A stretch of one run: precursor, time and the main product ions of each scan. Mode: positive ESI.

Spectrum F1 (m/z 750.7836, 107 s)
|| m/z (Th) || int ||
|| 93.1271 || 2 ||
|| 106.9511 || 7 ||
|| 122.9246 || 56 ||
|| 124.9230 || 3 ||
|| 174.9383 || 9 ||
|| 190.9116 || 20 ||
|| 219.2458 || 3 ||
|| 242.9250 || 46 ||
|| 258.8990 || 100 ||
|| 274.8728 || 27 ||
|| 276.8709 || 3 ||
|| 281.2035 || 2 ||
|| 326.8874 || 6 ||
|| 342.8609 || 5 ||
|| 378.9011 || 6 ||
|| 394.8718 || 15 ||
|| 410.8493 || 4 ||
|| 415.2888 || 3 ||
|| 454.5238 || 2 ||
|| 462.8627 || 5 ||
|| 747.7549 || 3 ||

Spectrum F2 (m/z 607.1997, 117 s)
|| m/z (Th) || int ||
|| 52.9180 || 3 ||
|| 56.0397 || 2 ||
|| 82.9223 || 4 ||
|| 127.0055 || 3 ||
|| 303.0757 || 3 ||
|| 335.2669 || 7 ||
|| 335.3083 || 11 ||
|| 368.1332 || 3 ||
|| 427.1367 || 11 ||
|| 607.1991 || 100 ||

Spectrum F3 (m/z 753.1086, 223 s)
|| m/z (Th) || int ||
|| 163.0389 || 100 ||
|| 164.0420 || 5 ||
|| 284.9876 || 6 ||
|| 335.2532 || 4 ||
|| 353.0135 || 4 ||
|| 361.0476 || 4 ||
|| 365.0349 || 14 ||
|| 375.0196 || 8 ||
|| 379.0596 || 9 ||
|| 381.0086 || 41 ||
|| 382.2213 || 3 ||
|| 386.9991 || 4 ||
|| 391.0870 || 3 ||
|| 393.0285 || 21 ||
|| 399.0197 || 46 ||
|| 399.0675 || 10 ||
|| 411.0425 || 13 ||
|| 417.0295 || 6 ||
|| 441.0288 || 5 ||
|| 441.1029 || 4 ||
|| 442.1070 || 3 ||
|| 459.0412 || 4 ||
|| 555.0582 || 11 ||
|| 561.0531 || 12 ||
|| 573.0696 || 20 ||
|| 579.0657 || 5 ||
|| 735.1064 || 4 ||
|| 746.2802 || 5 ||

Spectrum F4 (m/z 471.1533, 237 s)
|| m/z (Th) || int ||
|| 79.9436 || 3 ||
|| 113.9771 || 3 ||
|| 158.9966 || 15 ||
|| 177.0070 || 8 ||
|| 203.1165 || 3 ||
|| 219.0183 || 6 ||
|| 257.0691 || 6 ||
|| 263.0952 || 11 ||
|| 267.0524 || 7 ||
|| 281.1064 || 5 ||
|| 295.0737 || 4 ||
|| 305.1060 || 33 ||
|| 323.1163 || 100 ||
|| 335.2296 || 5 ||
|| 335.2627 || 4 ||
|| 341.1265 || 21 ||
|| 365.1266 || 40 ||
|| 425.1479 || 89 ||
|| 443.1562 || 23 ||

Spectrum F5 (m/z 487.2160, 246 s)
|| m/z (Th) || int ||
|| 67.9124 || 1 ||
|| 91.1031 || 1 ||
|| 137.0592 || 3 ||
|| 142.8639 || 1 ||
|| 147.0437 || 2 ||
|| 163.0748 || 2 ||
|| 179.0694 || 2 ||
|| 193.8425 || 1 ||
|| 225.2399 || 1 ||
|| 307.1218 || 1 ||
|| 325.1565 || 4 ||
|| 333.0789 || 34 ||
|| 335.0948 || 14 ||
|| 335.2106 || 2 ||
|| 335.2441 || 2 ||
|| 444.8994 || 2 ||
|| 450.7244 || 1 ||
|| 487.2128 || 100 ||

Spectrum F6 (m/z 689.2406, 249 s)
|| m/z (Th) || int ||
|| 57.0557 || 2 ||
|| 82.9336 || 3 ||
|| 129.1292 || 3 ||
|| 205.0467 || 46 ||
|| 209.8880 || 3 ||
|| 266.0750 || 3 ||
|| 279.0843 || 6 ||
|| 396.2050 || 3 ||
|| 415.1344 || 10 ||
|| 429.1518 || 10 ||
|| 492.1583 || 5 ||
|| 689.2402 || 100 ||

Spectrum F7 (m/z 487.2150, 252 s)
|| m/z (Th) || int ||
|| 333.0786 || 35 ||
|| 335.0947 || 21 ||
|| 487.2131 || 100 ||

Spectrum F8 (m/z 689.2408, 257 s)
|| m/z (Th) || int ||
|| 165.8391 || 3 ||
|| 205.0471 || 47 ||
|| 223.8387 || 3 ||
|| 267.0360 || 4 ||
|| 279.0834 || 7 ||
|| 327.3482 || 4 ||
|| 415.1346 || 11 ||
|| 429.1491 || 7 ||
|| 492.1599 || 8 ||
|| 499.6841 || 3 ||
|| 596.3955 || 4 ||
|| 635.5286 || 4 ||
|| 652.4898 || 4 ||
|| 689.2417 || 100 ||

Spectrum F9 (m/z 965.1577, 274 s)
|| m/z (Th) || int ||
|| 73.9161 || 3 ||
|| 185.0415 || 3 ||
|| 199.0236 || 4 ||
|| 246.0159 || 2 ||
|| 303.0471 || 2 ||
|| 325.0315 || 52 ||
|| 328.9687 || 2 ||
|| 335.8168 || 2 ||
|| 381.4693 || 2 ||
|| 487.0844 || 100 ||
|| 501.0646 || 32 ||
|| 677.6443 || 3 ||
|| 793.7728 || 3 ||

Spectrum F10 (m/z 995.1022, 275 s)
|| m/z (Th) || int ||
|| 195.9128 || 3 ||
|| 303.0516 || 4 ||
|| 340.9962 || 5 ||
|| 359.0076 || 10 ||
|| 377.0175 || 87 ||
|| 395.0287 || 24 ||
|| 401.0168 || 7 ||
|| 419.0277 || 10 ||
|| 426.9955 || 3 ||
|| 429.0121 || 6 ||
|| 437.0215 || 4 ||
|| 445.0172 || 3 ||
|| 447.0228 || 3 ||
|| 455.0300 || 4 ||
|| 475.0179 || 8 ||
|| 517.0298 || 6 ||
|| 643.0391 || 79 ||
|| 661.0493 || 100 ||
|| 684.0617 || 8 ||
|| 986.6581 || 4 ||

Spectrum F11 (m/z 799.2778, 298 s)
|| m/z (Th) || int ||
|| 78.9975 || 5 ||
|| 120.9274 || 5 ||
|| 167.8444 || 7 ||
|| 209.2517 || 6 ||
|| 235.2736 || 6 ||
|| 335.2540 || 10 ||
|| 351.1032 || 15 ||
|| 365.1193 || 7 ||
|| 440.1423 || 16 ||
|| 462.1722 || 6 ||
|| 637.2233 || 21 ||
|| 670.5770 || 8 ||
|| 799.2752 || 100 ||

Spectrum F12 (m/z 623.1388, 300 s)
|| m/z (Th) || int ||
|| 146.0211 || 3 ||
|| 387.0849 || 14 ||
|| 389.0649 || 100 ||
|| 413.0656 || 14 ||
|| 431.0757 || 40 ||
|| 449.0852 || 16 ||
|| 514.4798 || 2 ||
|| 530.8383 || 3 ||
|| 623.1349 || 3 ||

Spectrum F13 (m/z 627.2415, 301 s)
|| m/z (Th) || int ||
|| 82.9268 || 5 ||
|| 92.0993 || 5 ||
|| 205.0464 || 31 ||
|| 209.0826 || 5 ||
|| 332.1516 || 5 ||
|| 335.2711 || 11 ||
|| 335.3055 || 9 ||
|| 335.3547 || 6 ||
|| 357.3318 || 7 ||
|| 399.1441 || 8 ||
|| 407.2222 || 6 ||
|| 617.6537 || 6 ||
|| 627.2390 || 100 ||

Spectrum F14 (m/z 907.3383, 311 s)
|| m/z (Th) || int ||
|| 86.9347 || 5 ||
|| 117.0435 || 5 ||
|| 127.0974 || 5 ||
|| 131.0492 || 18 ||
|| 133.0284 || 7 ||
|| 137.0587 || 6 ||
|| 151.0750 || 7 ||
|| 163.0753 || 100 ||
|| 181.0502 || 6 ||
|| 191.0693 || 8 ||
|| 233.0811 || 11 ||
|| 565.2037 || 8 ||
|| 727.4290 || 6 ||
|| 747.7651 || 12 ||

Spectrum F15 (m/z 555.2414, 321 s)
|| m/z (Th) || int ||
|| 55.9992 || 4 ||
|| 213.1917 || 4 ||
|| 250.0957 || 9 ||
|| 331.1227 || 10 ||
|| 335.2576 || 7 ||
|| 335.2919 || 12 ||
|| 352.7786 || 5 ||
|| 555.2354 || 100 ||

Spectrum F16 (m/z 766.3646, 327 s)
|| m/z (Th) || int ||
|| 69.9173 || 4 ||
|| 109.0285 || 7 ||
|| 127.0388 || 5 ||
|| 151.0751 || 27 ||
|| 163.0755 || 7 ||
|| 163.1115 || 17 ||
|| 164.9579 || 5 ||
|| 167.1060 || 6 ||
|| 169.0856 || 9 ||
|| 181.1222 || 9 ||
|| 189.0911 || 13 ||
|| 191.1075 || 23 ||
|| 209.1173 || 27 ||
|| 220.2418 || 6 ||
|| 227.1271 || 49 ||
|| 255.0999 || 8 ||
|| 269.1378 || 6 ||
|| 285.1108 || 7 ||
|| 287.1275 || 41 ||
|| 313.1424 || 37 ||
|| 331.1530 || 100 ||
|| 353.1584 || 17 ||
|| 371.1695 || 17 ||
|| 657.5477 || 5 ||

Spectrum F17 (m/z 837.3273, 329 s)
|| m/z (Th) || int ||
|| 166.0864 || 13 ||
|| 189.0521 || 14 ||
|| 204.0656 || 100 ||
|| 245.7259 || 5 ||
|| 283.7724 || 5 ||
|| 283.9274 || 6 ||
|| 307.0085 || 4 ||
|| 325.1181 || 21 ||
|| 357.1443 || 31 ||
|| 381.1165 || 4 ||
|| 386.1337 || 7 ||
|| 457.1820 || 14 ||
|| 487.1705 || 12 ||
|| 640.2461 || 19 ||
|| 651.1185 || 5 ||
|| 837.3287 || 72 ||

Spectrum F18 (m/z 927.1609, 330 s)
|| m/z (Th) || int ||
|| 113.0228 || 4 ||
|| 162.8170 || 4 ||
|| 267.1114 || 4 ||
|| 343.0796 || 9 ||
|| 409.0547 || 31 ||
|| 494.2820 || 5 ||
|| 641.0927 || 100 ||
|| 747.7666 || 8 ||
|| 751.1292 || 39 ||

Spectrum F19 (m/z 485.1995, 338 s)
|| m/z (Th) || int ||
|| 141.0700 || 5 ||
|| 152.1682 || 4 ||
|| 186.8281 || 5 ||
|| 301.0333 || 12 ||
|| 317.0841 || 51 ||
|| 333.0601 || 12 ||
|| 335.2698 || 8 ||
|| 335.3059 || 18 ||
|| 335.3604 || 5 ||
|| 345.0617 || 7 ||
|| 485.1974 || 100 ||

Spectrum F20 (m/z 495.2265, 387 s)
|| m/z (Th) || int ||
|| 134.0925 || 3 ||
|| 135.9085 || 3 ||
|| 167.8249 || 3 ||
|| 191.0723 || 3 ||
|| 241.1106 || 20 ||
|| 259.1216 || 21 ||
|| 267.0900 || 16 ||
|| 285.0686 || 6 ||
|| 285.1005 || 100 ||
|| 303.1109 || 55 ||
|| 308.1176 || 7 ||
|| 326.1297 || 3 ||
|| 422.1603 || 4 ||
|| 441.2641 || 4 ||
|| 495.2262 || 66 ||

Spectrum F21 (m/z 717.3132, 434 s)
|| m/z (Th) || int ||
|| 50.0627 || 2 ||
|| 58.9692 || 2 ||
|| 73.0168 || 2 ||
|| 82.9239 || 2 ||
|| 139.1773 || 3 ||
|| 224.7473 || 3 ||
|| 271.7558 || 3 ||
|| 619.2396 || 4 ||
|| 643.2372 || 17 ||
|| 644.2502 || 14 ||
|| 699.3035 || 7 ||
|| 717.3127 || 100 ||

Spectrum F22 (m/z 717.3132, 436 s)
|| m/z (Th) || int ||
|| 82.9157 || 4 ||
|| 232.8137 || 4 ||
|| 323.7690 || 4 ||
|| 329.2137 || 5 ||
|| 401.0613 || 4 ||
|| 404.9325 || 5 ||
|| 619.2382 || 5 ||
|| 619.4692 || 7 ||
|| 643.2427 || 12 ||
|| 644.2516 || 8 ||
|| 645.2670 || 5 ||
|| 656.3312 || 4 ||
|| 692.4867 || 4 ||
|| 699.2933 || 5 ||
|| 717.3132 || 100 ||

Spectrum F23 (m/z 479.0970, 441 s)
|| m/z (Th) || int ||
|| 85.0288 || 1 ||
|| 113.0234 || 1 ||
|| 217.0140 || 1 ||
|| 293.0439 || 1 ||
|| 303.0495 || 17 ||
|| 370.0852 || 1 ||
|| 402.0558 || 13 ||
|| 479.0952 || 100 ||

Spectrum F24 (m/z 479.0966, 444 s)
|| m/z (Th) || int ||
|| 85.0287 || 2 ||
|| 95.0860 || 1 ||
|| 113.0230 || 1 ||
|| 131.0341 || 1 ||
|| 159.0284 || 1 ||
|| 217.0137 || 1 ||
|| 256.9217 || 1 ||
|| 288.8250 || 1 ||
|| 293.0450 || 2 ||
|| 295.7698 || 1 ||
|| 303.0496 || 34 ||
|| 341.0830 || 1 ||
|| 367.2044 || 1 ||
|| 402.0562 || 11 ||
|| 479.0954 || 100 ||

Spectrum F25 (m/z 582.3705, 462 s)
|| m/z (Th) || int ||
|| 71.0861 || 2 ||
|| 281.2933 || 3 ||
|| 299.3051 || 2 ||
|| 327.0787 || 3 ||
|| 397.1567 || 10 ||
|| 467.2343 || 28 ||
|| 537.3123 || 100 ||

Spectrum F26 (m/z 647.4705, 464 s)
|| m/z (Th) || int ||
|| 131.1068 || 2 ||
|| 177.0881 || 100 ||
|| 193.1195 || 48 ||
|| 207.0987 || 30 ||
|| 223.1299 || 61 ||
|| 253.1402 || 22 ||
|| 265.1762 || 5 ||
|| 269.1707 || 10 ||
|| 295.1878 || 28 ||
|| 311.2195 || 3 ||
|| 325.1972 || 7 ||
|| 335.2190 || 2 ||
|| 335.2570 || 2 ||
|| 341.2300 || 4 ||
|| 391.2420 || 2 ||
|| 411.2686 || 3 ||
|| 413.2857 || 5 ||

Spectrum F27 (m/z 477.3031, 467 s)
|| m/z (Th) || int ||
|| 177.0882 || 60 ||
|| 207.0987 || 100 ||
|| 223.1298 || 4 ||
|| 253.1404 || 27 ||
|| 283.1510 || 40 ||
|| 301.1616 || 3 ||
|| 329.1928 || 24 ||

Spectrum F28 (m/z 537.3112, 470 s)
|| m/z (Th) || int ||
|| 57.0706 || 2 ||
|| 71.0861 || 6 ||
|| 177.2023 || 2 ||
|| 281.2951 || 34 ||
|| 282.2786 || 82 ||
|| 299.3054 || 37 ||
|| 327.0782 || 12 ||
|| 397.1555 || 23 ||
|| 424.2226 || 2 ||
|| 467.2342 || 47 ||
|| 467.8425 || 2 ||
|| 468.2387 || 2 ||
|| 504.5885 || 2 ||
|| 537.3096 || 100 ||

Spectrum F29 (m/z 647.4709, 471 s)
|| m/z (Th) || int ||
|| 131.1067 || 3 ||
|| 177.0881 || 100 ||
|| 193.1196 || 47 ||
|| 207.0988 || 28 ||
|| 223.1299 || 49 ||
|| 253.1407 || 12 ||
|| 265.1768 || 5 ||
|| 269.1719 || 3 ||
|| 295.1872 || 34 ||
|| 311.2184 || 4 ||
|| 325.1977 || 5 ||
|| 335.2188 || 3 ||
|| 337.2349 || 4 ||
|| 341.2296 || 4 ||
|| 367.2456 || 3 ||
|| 413.2865 || 13 ||
|| 519.3649 || 6 ||
|| 559.3990 || 3 ||
|| 629.4691 || 2 ||

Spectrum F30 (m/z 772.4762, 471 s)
|| m/z (Th) || int ||
|| 81.0705 || 3 ||
|| 95.0857 || 4 ||
|| 111.0445 || 3 ||
|| 121.1019 || 2 ||
|| 137.0596 || 21 ||
|| 175.1112 || 2 ||
|| 179.1063 || 2 ||
|| 184.0732 || 32 ||
|| 193.1224 || 2 ||
|| 203.1790 || 4 ||
|| 221.1900 || 3 ||
|| 231.1735 || 10 ||
|| 249.1844 || 16 ||
|| 277.1795 || 100 ||
|| 295.1902 || 16 ||
|| 313.2730 || 8 ||
|| 320.2217 || 6 ||
|| 337.2731 || 25 ||
|| 351.2161 || 14 ||
|| 575.4984 || 4 ||
|| 613.4454 || 73 ||
|| 631.4564 || 14 ||
|| 746.3991 || 2 ||

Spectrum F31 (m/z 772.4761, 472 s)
|| m/z (Th) || int ||
|| 81.0704 || 4 ||
|| 95.0861 || 4 ||
|| 111.0439 || 3 ||
|| 123.1167 || 3 ||
|| 137.0596 || 18 ||
|| 161.0960 || 2 ||
|| 161.1320 || 2 ||
|| 165.0907 || 2 ||
|| 179.1064 || 4 ||
|| 184.0732 || 45 ||
|| 231.1751 || 10 ||
|| 249.1842 || 12 ||
|| 263.2361 || 2 ||
|| 277.1794 || 100 ||
|| 295.1896 || 19 ||
|| 313.2741 || 13 ||
|| 320.2222 || 6 ||
|| 337.2733 || 32 ||
|| 351.2164 || 13 ||
|| 513.3287 || 2 ||
|| 575.5043 || 5 ||
|| 613.4451 || 73 ||
|| 631.4560 || 16 ||
|| 631.5567 || 3 ||
|| 730.3798 || 2 ||
|| 747.7386 || 2 ||

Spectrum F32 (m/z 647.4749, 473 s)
|| m/z (Th) || int ||
|| 71.0861 || 2 ||
|| 82.9278 || 3 ||
|| 131.1064 || 2 ||
|| 139.0369 || 2 ||
|| 177.0882 || 100 ||
|| 193.1194 || 37 ||
|| 207.0987 || 25 ||
|| 211.0574 || 2 ||
|| 223.1300 || 56 ||
|| 253.1405 || 21 ||
|| 265.1772 || 5 ||
|| 269.1714 || 4 ||
|| 295.1877 || 12 ||
|| 313.2729 || 2 ||
|| 335.2187 || 6 ||
|| 337.2335 || 13 ||
|| 367.2447 || 8 ||
|| 391.2463 || 4 ||
|| 413.2860 || 18 ||
|| 519.3646 || 15 ||
|| 559.3969 || 8 ||
|| 629.4750 || 4 ||
|| 647.4844 || 29 ||

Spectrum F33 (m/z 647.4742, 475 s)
|| m/z (Th) || int ||
|| 177.0881 || 100 ||
|| 193.1195 || 45 ||
|| 207.0987 || 33 ||
|| 223.1298 || 60 ||
|| 253.1402 || 26 ||
|| 265.1776 || 8 ||
|| 267.1562 || 3 ||
|| 269.1723 || 6 ||
|| 295.1866 || 8 ||
|| 313.2724 || 2 ||
|| 317.2089 || 3 ||
|| 335.2180 || 7 ||
|| 335.2564 || 4 ||
|| 337.2340 || 23 ||
|| 367.2444 || 16 ||
|| 369.2241 || 3 ||
|| 383.2787 || 3 ||
|| 391.2458 || 6 ||
|| 407.2764 || 4 ||
|| 411.2710 || 3 ||
|| 413.2861 || 26 ||
|| 507.3646 || 9 ||
|| 517.3842 || 2 ||
|| 518.3930 || 4 ||
|| 519.3660 || 29 ||
|| 559.3959 || 20 ||
|| 629.4746 || 16 ||
|| 647.4808 || 83 ||

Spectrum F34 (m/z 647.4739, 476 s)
|| m/z (Th) || int ||
|| 131.1068 || 2 ||
|| 177.0882 || 100 ||
|| 193.1195 || 42 ||
|| 207.0986 || 29 ||
|| 223.1300 || 45 ||
|| 251.1256 || 3 ||
|| 253.1408 || 17 ||
|| 265.1772 || 6 ||
|| 269.1715 || 4 ||
|| 295.1879 || 3 ||
|| 335.2192 || 5 ||
|| 337.2348 || 15 ||
|| 339.2117 || 2 ||
|| 367.2456 || 13 ||
|| 391.2457 || 3 ||
|| 407.2744 || 2 ||
|| 413.2875 || 9 ||
|| 507.3644 || 3 ||
|| 519.3655 || 18 ||
|| 559.3950 || 8 ||
|| 629.4784 || 7 ||

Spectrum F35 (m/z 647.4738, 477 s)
|| m/z (Th) || int ||
|| 59.0499 || 3 ||
|| 79.0161 || 3 ||
|| 177.0882 || 100 ||
|| 193.1195 || 46 ||
|| 207.0990 || 32 ||
|| 211.0591 || 3 ||
|| 223.1299 || 49 ||
|| 253.1399 || 16 ||
|| 265.1776 || 4 ||
|| 269.1725 || 3 ||
|| 295.1835 || 4 ||
|| 330.3374 || 2 ||
|| 335.2178 || 9 ||
|| 337.1974 || 3 ||
|| 337.2338 || 18 ||
|| 367.2459 || 13 ||
|| 391.2440 || 5 ||
|| 407.2783 || 4 ||
|| 413.2860 || 5 ||
|| 507.3653 || 5 ||
|| 519.3629 || 17 ||
|| 559.3980 || 12 ||
|| 629.4756 || 7 ||

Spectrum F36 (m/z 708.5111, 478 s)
|| m/z (Th) || int ||
|| 82.9427 || 4 ||
|| 439.2007 || 10 ||
|| 495.2655 || 93 ||
|| 551.2443 || 6 ||
|| 551.3287 || 100 ||
|| 607.3915 || 90 ||
|| 663.4532 || 54 ||

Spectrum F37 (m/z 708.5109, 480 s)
|| m/z (Th) || int ||
|| 68.0718 || 3 ||
|| 73.0291 || 3 ||
|| 165.9930 || 3 ||
|| 184.0736 || 4 ||
|| 268.2157 || 3 ||
|| 335.3417 || 4 ||
|| 335.3739 || 4 ||
|| 362.6974 || 3 ||
|| 363.2852 || 3 ||
|| 418.7290 || 3 ||
|| 439.2040 || 16 ||
|| 449.4469 || 3 ||
|| 495.2657 || 83 ||
|| 551.3278 || 100 ||
|| 607.3900 || 84 ||
|| 663.4523 || 57 ||

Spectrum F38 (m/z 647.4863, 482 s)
|| m/z (Th) || int ||
|| 79.0159 || 11 ||
|| 139.0366 || 11 ||
|| 142.0607 || 4 ||
|| 146.9892 || 4 ||
|| 177.0881 || 14 ||
|| 198.0502 || 6 ||
|| 207.0985 || 6 ||
|| 211.0575 || 7 ||
|| 223.1304 || 27 ||
|| 263.1260 || 6 ||
|| 313.2722 || 5 ||
|| 317.2102 || 6 ||
|| 335.2190 || 20 ||
|| 335.2568 || 8 ||
|| 335.4037 || 7 ||
|| 378.4626 || 5 ||
|| 391.2465 || 19 ||
|| 407.2764 || 10 ||
|| 409.4938 || 5 ||
|| 463.3345 || 5 ||
|| 507.3650 || 18 ||
|| 519.3644 || 57 ||
|| 559.3975 || 55 ||
|| 629.4717 || 22 ||
|| 647.4836 || 100 ||

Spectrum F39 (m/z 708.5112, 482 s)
|| m/z (Th) || int ||
|| 101.0035 || 3 ||
|| 101.0100 || 3 ||
|| 108.0423 || 3 ||
|| 114.9119 || 3 ||
|| 439.2034 || 12 ||
|| 495.2656 || 94 ||
|| 551.3276 || 100 ||
|| 607.3904 || 98 ||
|| 663.4530 || 70 ||

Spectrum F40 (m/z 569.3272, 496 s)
|| m/z (Th) || int ||
|| 423.2322 || 100 ||
|| 509.3056 || 27 ||
|| 569.3257 || 90 ||

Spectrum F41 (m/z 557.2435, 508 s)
|| m/z (Th) || int ||
|| 91.8635 || 3 ||
|| 131.0092 || 3 ||
|| 232.9270 || 5 ||
|| 250.9379 || 3 ||
|| 341.1060 || 9 ||
|| 357.7574 || 3 ||
|| 380.8979 || 4 ||
|| 397.1701 || 24 ||
|| 453.1950 || 100 ||
|| 511.2351 || 94 ||
|| 557.2404 || 18 ||

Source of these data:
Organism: Ulmus rubra
Instrument: Orbitrap Fusion
This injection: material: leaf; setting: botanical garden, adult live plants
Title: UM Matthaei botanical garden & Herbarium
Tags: Plant peptides
